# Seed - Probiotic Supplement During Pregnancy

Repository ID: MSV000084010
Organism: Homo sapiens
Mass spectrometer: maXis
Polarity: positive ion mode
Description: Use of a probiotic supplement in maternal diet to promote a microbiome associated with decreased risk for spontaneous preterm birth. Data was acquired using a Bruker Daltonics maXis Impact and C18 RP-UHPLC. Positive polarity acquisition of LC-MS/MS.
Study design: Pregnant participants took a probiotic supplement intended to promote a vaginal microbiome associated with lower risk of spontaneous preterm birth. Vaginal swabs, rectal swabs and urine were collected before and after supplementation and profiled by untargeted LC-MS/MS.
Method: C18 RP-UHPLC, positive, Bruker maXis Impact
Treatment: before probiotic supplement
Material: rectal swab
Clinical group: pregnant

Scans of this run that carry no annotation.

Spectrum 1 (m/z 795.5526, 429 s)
795.552,100

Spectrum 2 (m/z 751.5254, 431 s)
751.525,100

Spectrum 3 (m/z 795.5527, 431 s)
795.552,100

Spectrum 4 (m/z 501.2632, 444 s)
501.260,100  215.046,24  445.202,24  371.126,18  499.365,17  498.324,17  427.188,16  399.192,14  443.339,12  401.211,7  498.828,7  325.193,7  233.057,5  446.201,4  216.051,4  343.135,4  345.143,4  327.135,4  400.194,4  459.308,4  499.286,3  461.285,3  315.060,3  158.982,3  326.203,3  497.831,3  344.122,3

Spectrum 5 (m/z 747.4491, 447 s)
445.236,100  446.240,25  389.174,9  315.099,4  447.242,4  259.036,2

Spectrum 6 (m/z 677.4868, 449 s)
677.486,100  365.139,3  675.465,2  337.104,1  619.440,1

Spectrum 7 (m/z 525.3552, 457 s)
525.354,100  375.174,58  319.111,22  431.238,15  376.178,8  263.049,8  487.301,5  522.337,2  393.190,2  432.238,2  320.119,1

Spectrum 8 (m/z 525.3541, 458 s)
525.354,100  375.174,60  319.113,29  431.232,11  263.047,10  376.179,7  487.298,3  320.113,2  133.087,2  89.059,2

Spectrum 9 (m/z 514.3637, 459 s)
511.288,100  512.292,20  511.831,12  512.347,11  505.346,11  447.300,9  331.206,8  409.183,7  117.091,6  313.203,6  389.249,6  510.283,6  175.134,5  273.164,4  456.230,4

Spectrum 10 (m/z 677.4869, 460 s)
677.485,100  365.139,14  531.263,8  337.107,6  366.137,3  675.455,3  674.446,2  599.192,2  532.274,1  338.112,1

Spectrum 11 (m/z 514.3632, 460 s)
511.290,100  512.290,30  511.838,17  399.294,11  389.252,10  255.154,9  505.344,8  455.220,8

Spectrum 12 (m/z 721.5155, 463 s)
721.511,100  531.261,4  509.281,3  233.081,2  719.489,2  407.182,2

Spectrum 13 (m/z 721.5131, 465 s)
721.513,100  531.265,7  718.481,6  719.484,6  509.282,3  233.078,2

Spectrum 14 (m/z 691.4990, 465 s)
691.500,100  689.473,6  337.107,3  689.418,3  531.260,3  670.040,2  688.417,2  631.417,2

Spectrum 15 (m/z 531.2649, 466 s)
531.263,100  375.171,13  529.357,6  376.176,5  319.112,4  431.233,4  263.047,2

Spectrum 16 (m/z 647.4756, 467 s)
647.474,100  337.107,22  531.269,7  525.251,5  645.452,5  338.113,4  561.264,3  543.263,3  532.263,2  644.445,2  645.401,2  645.356,2

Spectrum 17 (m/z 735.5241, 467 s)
735.527,100  732.447,6  331.216,6  387.246,5  531.263,5  405.206,5  365.142,4  337.109,4  405.247,4  369.234,4  295.202,3  733.448,3  500.251,3

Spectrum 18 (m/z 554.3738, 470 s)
554.375,100  511.285,2  552.858,1  515.303,1  551.338,1  261.110,1  133.086,1

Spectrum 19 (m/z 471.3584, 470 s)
453.341,100  383.328,47  454.343,42  384.335,29  425.341,26  426.344,23  137.131,17  366.295,17  189.125,15  367.303,15  123.046,14  423.324,14  407.333,14  455.340,14

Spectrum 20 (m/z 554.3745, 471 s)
554.375,100  510.289,1  551.398,1  518.343,1  552.293,1  517.339,1

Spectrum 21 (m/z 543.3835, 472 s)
117.091,100  389.252,98  541.371,85  375.175,66  175.134,63  313.194,49  337.109,49  505.338,38  255.158,36  447.285,36  145.102,30  331.210,27

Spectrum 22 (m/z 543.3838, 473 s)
375.178,100  117.091,99  389.253,95  541.419,85  447.299,78  541.342,73  497.364,65  331.207,59  313.200,57  371.243,48  487.328,48  337.105,47  332.213,45

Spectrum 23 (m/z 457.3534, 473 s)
457.352,100  313.206,16  331.219,15  295.196,14  245.230,12  325.287,7  421.345,7  439.356,5  296.195,5  440.369,5  137.131,4  121.099,4  182.949,4  109.100,4  455.326,4  332.222,3  422.353,3  81.070,3  135.116,3  369.324,3  147.115,3  173.133,3  217.161,3  387.239,3

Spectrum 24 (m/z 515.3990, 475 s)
350.259,100  515.392,52  231.144,50  350.760,49  223.049,40  387.242,35  331.218,31  313.206,29  295.194,26  112.028,20  131.002,20  313.275,13  351.260,13  149.012,12  405.254,9  240.150,9  332.223,8  513.357,8  314.211,6  167.021,5  388.249,5  85.101,4  296.193,4  359.260,4  95.085,4  389.247,3  351.763,3  225.049,3

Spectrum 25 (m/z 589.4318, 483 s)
589.431,100  587.300,7  411.362,6  531.255,5  569.412,3  545.369,3

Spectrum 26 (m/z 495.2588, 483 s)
441.215,100  385.148,50  493.327,29  365.189,22  89.060,21  379.290,20  495.257,19  337.209,17

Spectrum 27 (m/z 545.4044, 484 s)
545.405,100  115.073,5  337.102,4  543.363,2

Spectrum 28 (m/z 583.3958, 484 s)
583.395,100  581.414,2  558.011,1  581.299,1

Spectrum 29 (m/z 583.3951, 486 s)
583.396,100  365.144,1  558.021,1  581.321,1  581.416,1  581.294,1

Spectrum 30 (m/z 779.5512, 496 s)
779.555,100  337.105,4  777.534,3

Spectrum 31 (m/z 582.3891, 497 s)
582.385,100  180.989,7  262.999,3  579.388,3  216.990,3  523.347,3

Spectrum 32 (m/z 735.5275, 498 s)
735.526,100  337.111,3  421.245,2  733.504,2

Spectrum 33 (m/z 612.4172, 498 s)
612.417,100  609.345,23  610.344,10  609.420,2  337.114,1

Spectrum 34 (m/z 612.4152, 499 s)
612.415,100  609.341,18  610.343,9  283.258,2  609.401,2  609.841,2  317.175,2

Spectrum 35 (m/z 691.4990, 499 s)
691.501,100  689.446,1  633.370,1  689.375,1

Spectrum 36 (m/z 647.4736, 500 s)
647.473,100  337.107,10  338.109,2  612.413,2  612.914,1  645.441,1  609.307,1

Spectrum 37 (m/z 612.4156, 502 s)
612.416,100  609.340,9  610.343,6  283.264,1  609.838,1  389.167,1  610.726,1

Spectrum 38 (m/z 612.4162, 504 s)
612.416,100  609.343,8  610.344,5  317.178,1  129.017,1  433.352,1  610.852,1  321.240,1  509.274,1

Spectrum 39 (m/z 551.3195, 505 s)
551.322,100  519.310,9  477.244,8  449.248,8  451.264,7  495.258,5  549.309,5  450.263,4  478.253,4  421.187,3  393.188,3

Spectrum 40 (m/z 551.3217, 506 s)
551.320,100  477.254,13  519.310,10  449.253,9  451.265,5  549.313,5  495.266,4

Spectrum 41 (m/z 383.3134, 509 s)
383.313,100  381.327,20  338.339,7  135.117,5  121.100,5

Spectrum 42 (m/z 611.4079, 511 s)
611.408,100  609.343,66  327.227,9  608.335,4  328.228,3

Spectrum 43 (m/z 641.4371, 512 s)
641.435,100  337.106,2  639.356,2  325.202,1  639.407,1  639.305,1

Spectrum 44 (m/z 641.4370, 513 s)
641.437,100  337.110,1  639.404,1  311.296,1  325.197,1  639.450,1

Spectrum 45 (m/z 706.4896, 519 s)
706.493,100  365.134,36  703.517,7  703.462,7  337.103,6

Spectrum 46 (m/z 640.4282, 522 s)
640.429,100  337.102,2  325.201,1

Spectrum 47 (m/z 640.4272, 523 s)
640.430,100  184.884,2  283.262,2  638.869,2

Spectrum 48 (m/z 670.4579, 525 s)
670.458,100  667.495,2  337.108,1  667.892,1  667.418,1

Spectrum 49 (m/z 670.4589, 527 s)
670.459,100  667.511,1

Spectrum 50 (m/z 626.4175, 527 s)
623.035,100  626.414,46  624.039,25  541.013,10  559.021,4  478.990,3  603.421,3  540.009,3  542.015,3  622.027,2

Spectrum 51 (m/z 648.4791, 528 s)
337.106,100  117.090,22  108.085,13  338.108,9  157.121,8  115.075,7  184.888,6  79.064,5  99.079,5  87.043,5  137.107,5  645.865,5  645.445,4  645.387,4  175.131,3
